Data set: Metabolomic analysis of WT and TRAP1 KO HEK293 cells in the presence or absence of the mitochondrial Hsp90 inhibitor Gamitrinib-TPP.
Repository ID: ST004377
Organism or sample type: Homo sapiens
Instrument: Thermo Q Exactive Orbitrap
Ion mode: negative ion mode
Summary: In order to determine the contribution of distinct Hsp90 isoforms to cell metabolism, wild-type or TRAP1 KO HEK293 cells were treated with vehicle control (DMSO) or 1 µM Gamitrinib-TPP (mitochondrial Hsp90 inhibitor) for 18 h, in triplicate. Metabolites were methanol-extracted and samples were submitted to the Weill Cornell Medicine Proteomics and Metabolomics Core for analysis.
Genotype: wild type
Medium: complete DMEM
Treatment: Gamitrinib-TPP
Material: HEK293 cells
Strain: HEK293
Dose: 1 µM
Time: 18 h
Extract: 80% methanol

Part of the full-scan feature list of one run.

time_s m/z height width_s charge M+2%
670 330.021 3.2e4 10 - -
671 150.023 1.2e5 14 - -
671 389.118 8.2e4 15 - -
671 275.089 3.1e4 11 - -
673 328.024 7.5e4 11 - -
673 303.997 6.0e4 18 - -
674 294.037 3.0e5 10 - -
674 210.065 1.0e5 12 - -
674 236.068 5.8e4 11 - -
674 351.995 5.6e4 7 - -
674 124.991 4.9e4 34 - -
674 166.015 4.5e4 39 - -
674 376.102 4.2e4 14 - -
674 353.992 4.2e4 5 - -
674 139.051 3.9e4 28 - -
674 566.184 3.6e4 6 - -
674 139.999 2.7e4 6 - -
674 131.986 2.6e4 11 - -
675 163.991 1.6e5 10 - -
675 296.033 9.5e4 12 - -
675 284.099 5.9e4 14 - -
675 143.021 4.6e4 33 - -
675 361.092 4.0e4 10 - -
675 151.026 3.7e4 29 - -
675 279.997 3.6e4 10 - -
675 507.150 3.3e4 6 - -
675 104.039 3.0e4 9 - -
675 136.052 2.9e4 10 - -
675 268.042 2.7e4 7 - -
675 312.823 2.6e4 6 - -
676 192.088 2.9e5 12 - -
676 159.066 1.9e5 39 - -
676 186.038 1.8e5 11 - -
676 231.060 1.7e5 7 - -
676 243.028 8.3e4 18 - -
676 116.929 7.2e4 21 - -
676 364.889 6.0e4 11 - -
676 363.103 6.0e4 6 - -
676 195.906 5.8e4 18 - -
676 268.902 5.7e4 10 - -
